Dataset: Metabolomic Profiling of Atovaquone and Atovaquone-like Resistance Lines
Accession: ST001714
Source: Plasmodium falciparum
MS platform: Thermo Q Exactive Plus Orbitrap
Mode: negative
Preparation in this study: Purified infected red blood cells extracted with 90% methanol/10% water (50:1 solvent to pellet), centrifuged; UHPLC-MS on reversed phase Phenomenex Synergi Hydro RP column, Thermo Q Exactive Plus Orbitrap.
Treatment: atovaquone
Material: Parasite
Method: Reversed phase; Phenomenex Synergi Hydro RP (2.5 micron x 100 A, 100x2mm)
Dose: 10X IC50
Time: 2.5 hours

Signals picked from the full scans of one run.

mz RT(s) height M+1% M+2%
157.087 490 2.2e5 - -
145.051 490 9.8e4 - -
327.020 491 3.9e5 9 100
265.050 491 3.8e5 9 50
114.896 491 3.4e5 - -
116.894 491 3.0e5 - -
305.023 491 2.5e5 - -
109.008 491 1.7e5 - -
101.024 491 1.5e5 - -
125.023 491 1.3e5 - -
160.922 491 1.2e5 - -
118.891 491 1.2e5 - -
198.976 491 1.1e5 - -
162.920 491 1.1e5 - -
113.022 491 1.1e5 - -
180.842 491 8.9e4 - -
202.987 492 6.0e5 6 -
218.006 492 3.4e5 18 -
209.004 492 3.1e5 - -
104.043 492 2.9e5 - -
283.070 492 2.7e5 10 32
112.986 492 2.5e5 - -
260.976 492 1.8e5 - -
284.990 492 1.7e5 - -
181.009 492 1.3e5 - -
189.008 492 1.1e5 - -
381.009 492 1.1e5 - -
125.003 492 1.0e5 - -
329.097 492 1.0e5 32 -
174.992 492 1.0e5 - -
253.031 492 1.0e5 - -
291.007 492 9.1e4 - -
169.048 493 2.6e5 - -
164.957 493 1.9e5 - -
261.029 493 1.8e5 - -
143.991 493 1.6e5 - -
143.071 493 1.5e5 - -
229.069 493 1.5e5 - -
175.097 493 1.2e5 - -
196.092 494 5.3e5 - -
155.071 494 2.4e5 - -
341.025 494 9.0e4 - -
289.033 495 5.7e5 - -
251.071 496 2.0e5 - -
426.035 496 2.5e5 13 -
364.035 496 2.4e5 - -
386.017 496 1.1e5 - -
404.045 497 4.0e5 - -
330.054 497 1.8e5 - -
566.106 497 1.6e5 20 -
366.032 497 9.1e4 - -
253.060 498 2.5e5 - -
187.072 498 1.1e5 - -
280.079 498 8.9e4 - -
307.075 499 6.4e5 - -
272.089 499 3.6e5 - -
342.053 499 1.3e5 - -
141.055 499 9.0e4 - -
711.137 500 1.5e5 28 -
235.119 500 1.2e5 - -
329.062 501 4.4e5 - -
406.002 501 1.4e5 - -
651.107 501 1.1e5 - -
410.062 504 1.8e5 - -
491.085 504 2.9e5 - -
229.156 505 1.7e5 15 -
129.015 505 9.4e4 - -
155.011 505 9.1e4 - -
128.035 507 2.2e5 11 -
109.008 507 1.1e5 - -
154.928 508 3.7e5 - -
149.043 508 2.2e5 - -
222.999 508 1.9e5 - -
288.120 508 8.9e4 - -
157.012 508 1.2e5 - -
159.066 508 1.0e5 - -
119.032 508 9.6e4 - -
146.983 509 1.3e5 - -
117.036 509 9.4e4 - -
125.003 510 1.1e5 - -
116.972 510 6.6e5 - -
160.999 510 5.0e5 5 32
205.983 510 3.2e5 - -
215.033 510 2.7e5 - -
118.969 510 2.4e5 - -
149.061 510 1.4e5 - -
156.925 510 1.2e5 - -
195.043 510 1.0e5 - -
198.054 510 9.7e4 - -
174.947 510 9.1e4 - -
247.013 510 8.9e4 - -
192.958 511 2.1e5 - -
164.957 511 1.6e5 - -
92.928 512 1.1e5 - -
219.087 513 1.7e5 - -
291.008 513 9.6e4 - -
284.990 513 1.5e5 - -
303.049 513 9.1e4 - -
229.012 514 6.2e5 6 -
322.045 514 6.2e5 - -
